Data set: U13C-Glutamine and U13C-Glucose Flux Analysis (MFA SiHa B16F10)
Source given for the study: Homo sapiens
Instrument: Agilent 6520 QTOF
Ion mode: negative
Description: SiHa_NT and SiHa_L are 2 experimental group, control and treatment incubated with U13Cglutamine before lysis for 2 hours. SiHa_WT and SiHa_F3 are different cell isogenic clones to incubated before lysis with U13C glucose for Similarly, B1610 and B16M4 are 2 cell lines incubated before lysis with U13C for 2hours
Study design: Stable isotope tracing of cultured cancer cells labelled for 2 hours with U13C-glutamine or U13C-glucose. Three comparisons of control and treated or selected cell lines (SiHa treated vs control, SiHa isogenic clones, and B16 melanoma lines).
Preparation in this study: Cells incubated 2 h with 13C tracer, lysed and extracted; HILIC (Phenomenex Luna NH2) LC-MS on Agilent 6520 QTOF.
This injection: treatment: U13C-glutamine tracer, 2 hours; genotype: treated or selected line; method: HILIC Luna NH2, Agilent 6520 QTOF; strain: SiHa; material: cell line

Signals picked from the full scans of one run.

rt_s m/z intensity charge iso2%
40 194.905 4.1e3 - -
55 247.044 3.4e3 - -
97 289.059 3.5e3 - -
124 247.042 7.3e3 - -
124 249.035 4.3e3 - -
124 210.928 3.4e3 - -
128 445.187 4.2e3 1 -
132 473.221 3.3e3 1 -
134 205.160 3.6e3 - -
142 186.973 3.7e3 - -
146 599.232 4.6e3 1 25
148 441.132 5.2e3 1 -
149 405.156 8.6e3 1 14
152 554.344 5.7e3 1 -
152 331.267 5.5e3 1 -
152 582.368 4.7e3 1 40
153 580.361 4.1e3 - -
154 391.288 1.0e4 1 9
154 264.160 3.2e3 - -
155 996.011 9.4e3 - -
156 289.059 4.5e3 - -
158 388.155 1.2e4 1 5
173 421.226 2.3e5 1 8
177 465.303 1.7e4 1 12
177 733.549 5.4e3 1 -
181 759.564 5.6e3 1 51
184 819.518 7.6e3 1 -
185 339.199 5.4e3 1 -
186 265.147 8.8e3 1 7
187 325.184 8.5e3 - -
187 478.293 3.2e3 - -
189 771.517 4.2e3 1 -
189 745.502 4.0e3 1 -
192 311.168 7.0e3 1 -
200 773.534 9.6e3 1 16
204 209.084 9.7e3 1 -
207 762.580 1.5e4 - -
207 616.470 5.8e3 1 11
209 327.233 6.4e3 1 -
210 761.580 3.1e4 - -
210 763.566 1.4e4 1 13
210 361.007 1.2e4 1 -
210 329.248 4.3e3 1 -
211 305.247 3.2e3 1 -
212 151.061 5.5e3 1 -
214 379.251 9.6e3 1 -
215 283.264 2.0e5 1 3
215 303.232 3.8e3 1 -
218 281.248 4.4e4 1 -
220 279.232 5.2e3 1 -
220 269.247 3.9e3 1 -
221 788.543 5.9e3 1 -
222 187.007 1.1e4 - -
222 747.519 1.0e4 1 21
223 255.233 3.0e5 1 3
224 351.220 1.2e4 1 13
226 253.217 1.5e4 1 -
228 435.295 7.2e3 1 15
229 297.243 4.8e3 1 -
229 241.217 4.3e3 1 -
230 471.079 4.4e3 - -
231 399.114 5.6e3 - -
234 282.033 4.6e3 - -
235 283.030 1.6e4 - -
236 227.201 1.1e4 1 9
236 371.059 3.8e3 1 -
238 353.049 9.4e3 1 10
241 285.044 6.5e3 - -
242 215.032 5.0e4 - -
242 883.533 9.1e3 1 -
243 857.517 3.9e3 1 -
243 284.037 3.2e3 - -
245 557.169 7.0e3 1 -
246 181.071 5.9e4 1 -
246 368.115 4.0e4 - -
246 909.550 4.1e3 1 -
247 269.213 6.1e3 - -
248 369.120 7.8e4 1 -
248 217.032 1.9e4 - -
248 371.133 7.7e3 1 -
248 71.015 6.0e3 - -
249 366.109 4.7e4 - -
249 833.518 2.0e4 1 -
249 59.015 1.9e4 - -
249 143.035 6.8e3 1 -
249 283.163 5.4e3 - -
249 224.090 3.5e3 - -
250 179.056 7.0e4 - -
250 161.045 9.2e3 - -
250 720.496 6.6e3 1 18
250 131.035 3.9e3 - -
251 130.087 4.4e5 1 -
251 310.151 2.1e5 1 -
251 367.105 2.0e5 - -
251 89.025 3.0e4 - -
251 312.162 1.3e4 1 -
251 859.534 9.8e3 1 -
251 101.025 7.4e3 1 -
251 212.089 6.7e3 - -
251 807.502 6.3e3 - -
251 304.053 4.3e3 - -
252 113.025 1.8e4 1 -
252 554.158 4.7e3 - -
253 547.168 2.1e4 1 -
253 85.030 5.3e3 - -
253 556.167 5.0e3 - -
254 885.549 2.1e4 1 -
254 546.172 4.9e3 - -
254 911.565 3.6e3 1 -
256 555.155 9.7e3 - -
256 132.092 3.3e3 - -
258 180.059 5.5e3 - -
258 216.037 4.4e3 - -
260 861.550 2.5e4 - -
263 790.553 3.7e3 - -
264 835.534 2.1e4 1 18
265 862.553 1.3e4 - -
265 157.035 3.2e3 - -
271 269.147 4.1e3 - -
272 296.135 3.9e4 1 -
273 342.158 4.5e3 - -
275 171.139 4.3e3 - -
277 168.066 7.7e3 1 -
278 211.078 5.0e3 - -
281 887.565 2.1e4 1 -
281 253.123 7.4e3 - -
281 255.133 5.3e3 - -
282 405.155 1.6e4 1 15
283 116.072 3.0e5 1 1
283 271.100 9.7e3 1 -
283 465.170 4.3e3 - -
284 599.231 4.8e3 - -
285 328.144 5.7e3 1 -
285 198.074 4.1e3 - -
287 746.512 4.5e3 - -
290 764.528 3.6e3 - -
292 157.123 1.5e4 1 -
293 790.558 7.2e3 - -
296 863.565 2.1e4 1 -
296 714.507 3.4e3 - -
297 816.575 7.7e3 1 47
298 889.579 9.6e3 - -
298 310.136 6.2e3 - -
298 791.561 3.9e3 - -
299 792.545 3.4e3 - -
301 865.571 3.4e3 1 -
302 890.583 5.1e3 - -
310 344.134 4.3e4 1 5
310 376.143 5.0e3 - -
311 164.071 2.8e5 1 1
311 147.045 1.7e4 - -
313 722.512 9.7e3 1 -
313 88.041 5.6e3 - -
314 129.056 5.5e3 - -
315 247.042 3.5e3 - -
318 748.528 1.1e4 - -
318 498.288 5.0e3 - -
318 384.148 4.7e3 - -
318 171.103 4.4e3 - -
319 203.082 7.6e4 1 -
321 383.145 1.8e4 - -
323 749.531 5.4e3 - -
324 399.113 6.0e3 - -
325 367.105 3.6e4 1 -
325 161.045 1.1e4 1 -
325 366.110 1.1e4 - -
325 282.035 3.8e3 - -
326 239.076 4.6e4 1 -
326 774.547 3.4e3 - -
327 179.056 2.3e5 1 2
327 283.029 1.4e4 - -
327 359.119 1.0e4 1 -
327 239.022 6.3e3 - -
328 328.107 1.7e4 1 -
329 148.043 4.2e4 1 6
329 221.012 1.4e4 1 -
334 201.037 6.2e3 - -
345 114.056 4.5e3 - -
345 599.316 3.3e3 1 -
381 318.098 7.8e3 - -
381 352.083 5.1e3 - -
382 316.116 2.4e4 - -
382 171.006 9.5e3 - -
383 242.079 1.4e4 - -
385 371.059 4.0e4 1 8
389 317.119 3.5e3 - -
389 724.527 3.2e3 - -
392 716.522 8.1e3 1 18
394 766.538 8.5e3 - -
397 742.538 1.4e4 1 -
397 767.541 4.6e3 - -
398 130.051 4.9e3 - -
400 792.571 5.1e3 1 -
403 136.936 5.3e3 - -
406 819.594 8.4e3 - -
412 821.578 3.5e3 - -
415 154.947 2.0e4 - -
415 834.528 9.4e3 1 -
416 818.591 1.6e4 - -
417 572.480 4.1e3 1 53
418 232.924 4.6e3 - -
419 336.898 5.0e3 - -
420 758.497 9.7e3 - -
420 192.067 3.7e3 - -
422 820.578 7.7e3 - -
422 441.132 5.5e3 1 -
422 173.957 3.8e3 - -
423 810.529 5.9e3 1 -
423 759.501 4.9e3 - -
425 172.957 3.1e4 - -
425 836.543 6.5e3 1 -
425 784.514 4.1e3 - -
427 732.484 3.2e3 1 -
431 846.596 4.0e3 - -
431 292.890 3.9e3 - -
435 844.607 7.8e3 1 -
448 786.528 2.3e4 1 -
448 760.512 2.1e4 1 -
449 812.543 5.8e3 1 -
452 190.053 4.0e3 - -
454 354.031 6.4e3 - -
454 762.519 3.2e3 - -
455 406.154 4.1e3 - -
457 392.137 7.7e3 - -
458 180.065 2.3e5 1 1
458 163.039 6.6e3 - -
458 383.121 5.8e3 1 -
459 178.049 1.0e4 - -
459 202.048 6.5e3 - -
460 166.017 5.2e3 - -
464 327.063 4.8e3 - -
468 152.001 1.4e4 1 7
473 271.003 6.5e3 - -
475 124.007 1.4e5 1 5
476 249.023 4.7e3 - -
496 193.054 3.7e3 - -
497 814.559 5.1e3 1 21
498 788.544 3.1e4 1 15
509 74.025 5.8e3 - -
519 118.050 4.1e4 - -
521 215.033 3.6e3 - -
523 441.131 6.8e3 - -
525 249.036 6.5e3 - -
530 325.030 3.2e3 - -
533 261.055 3.8e3 - -
535 367.242 3.2e3 - -
541 247.040 1.4e4 - -
541 258.920 6.4e3 - -
542 330.918 3.4e3 - -
543 539.138 4.5e3 1 47
546 127.050 4.5e3 - -
546 780.566 3.3e3 - -
547 145.061 5.3e4 - -
548 150.078 5.1e5 - -
549 133.052 1.2e4 - -
550 149.074 1.6e4 - -
550 114.057 4.4e3 - -
550 146.064 4.3e3 - -
550 210.034 3.7e3 - -
550 152.082 3.4e3 - -
551 119.036 7.1e4 1 -
551 132.067 3.7e4 - -
551 805.985 3.3e4 1 -
551 955.972 3.3e4 1 33
551 1040.039 2.3e4 1 -
551 966.001 1.7e4 1 10
551 982.994 5.8e3 1 -
551 151.077 5.4e3 - -
551 1001.918 4.4e3 - -
551 691.976 3.9e3 - -
554 208.038 1.0e4 - -
556 187.041 3.0e4 1 -
557 186.045 7.6e3 - -
557 309.081 3.6e3 1 -
558 221.012 5.8e3 1 -
559 270.975 1.1e4 1 13
559 288.985 6.7e3 - -
559 405.070 3.2e3 1 -
560 269.979 3.2e3 - -
562 323.145 4.9e3 - -
569 172.060 4.7e3 - -
590 980.017 3.0e5 1 4
590 119.036 8.1e4 1 -
590 805.985 4.0e4 1 -
590 1040.039 2.9e4 1 -
590 965.999 2.1e4 1 10
590 982.995 7.2e3 1 -
590 705.991 5.5e3 1 -
590 999.919 5.0e3 1 106
590 691.975 3.9e3 - -
594 452.176 3.2e3 1 -
596 437.212 1.2e4 - -
598 218.103 2.1e5 1 2
598 400.054 9.3e3 1 12
598 445.199 3.6e3 1 -
599 146.081 1.1e4 1 -
599 254.080 9.7e3 1 39
599 438.170 6.5e3 - -
599 321.080 5.2e3 - -
600 322.077 2.0e4 1 -
600 392.068 4.0e3 1 -
608 128.035 1.4e4 1 -
609 133.052 1.8e4 - -
610 372.107 3.7e3 - -
612 175.043 2.8e4 - -
612 154.062 2.7e4 1 -
612 152.995 2.0e4 1 -
618 176.045 5.5e3 - -
619 214.048 1.2e4 - -
620 249.034 3.2e3 - -
625 146.046 1.7e4 1 -
640 249.037 3.5e3 - -
641 273.629 4.3e3 - -
644 273.127 1.7e4 - -
644 208.934 6.0e3 - -
646 211.000 5.4e3 - -
650 249.035 3.3e3 - -
655 249.037 3.4e3 - -
657 135.030 9.8e3 - -
662 292.891 3.3e3 - -
690 247.040 3.3e3 - -
706 246.981 5.1e3 - -
707 59.015 1.4e4 - -
708 245.043 5.7e3 1 -
709 141.017 5.5e4 - -
712 254.960 6.8e3 - -
713 195.051 4.5e3 - -
717 176.983 1.6e4 - -
722 151.026 5.1e3 1 -
723 276.942 3.9e3 - -
731 173.104 5.0e3 - -
734 198.964 3.7e3 - -
755 188.939 7.1e3 - -
767 122.968 3.3e3 - -
768 156.952 4.6e3 - -
782 116.963 7.2e3 - -
782 167.021 4.7e3 - -
787 194.940 6.8e3 - -
788 155.947 3.6e3 - -
790 292.892 3.3e3 1 -
793 333.060 7.9e3 - -
794 232.925 1.3e4 - -
794 173.958 5.8e3 - -
796 136.937 8.3e3 - -
796 174.956 4.4e3 - -
797 247.044 4.2e3 1 -
803 145.099 5.4e3 - -
807 154.014 1.6e4 - -
807 158.027 8.9e3 - -
810 132.032 1.2e5 - -
810 134.039 1.5e4 - -
810 291.065 8.5e3 1 15
810 287.052 6.3e3 1 -
811 136.046 6.9e4 1 1
811 135.042 1.5e4 - -
812 88.043 3.2e3 - -
813 115.006 6.1e3 - -
814 305.081 5.3e3 - -
815 301.066 8.0e3 1 22
815 310.097 5.3e3 - -
817 306.083 1.0e4 1 24
819 133.052 2.2e4 - -
819 342.080 6.5e3 - -
821 128.036 2.0e4 1 7
821 150.060 8.2e3 - -
821 323.108 5.2e3 1 -
822 151.063 1.9e5 - -
822 146.047 1.7e5 1 7
822 320.098 1.9e4 1 9
822 325.115 1.1e4 - -
822 131.046 4.9e3 - -
822 171.038 3.9e3 1 -
822 347.095 3.6e3 - -
822 337.063 3.3e3 1 -
823 168.029 1.7e4 1 6
823 315.082 9.4e3 1 17
823 318.094 3.9e3 1 -
824 149.057 3.7e4 - -
824 173.045 1.7e4 - -
837 662.101 9.3e3 1 7
838 540.053 1.6e4 1 6
839 562.035 3.7e3 1 -
839 243.042 3.3e3 1 -
841 221.060 9.2e3 1 -
849 194.938 4.4e3 - -
856 286.912 8.6e3 - -
856 288.910 4.6e3 - -
856 234.923 3.7e3 1 -
857 233.924 4.2e3 - -
860 232.925 2.5e4 - -
863 208.935 7.0e3 - -
872 182.059 1.1e4 - -
874 96.970 9.5e3 - -
874 278.047 8.6e3 1 -
875 244.060 5.9e3 - -
875 122.985 5.4e3 - -
876 242.080 1.4e4 1 -
876 275.124 1.4e4 - -
876 78.960 4.6e3 - -
877 168.043 1.9e4 - -
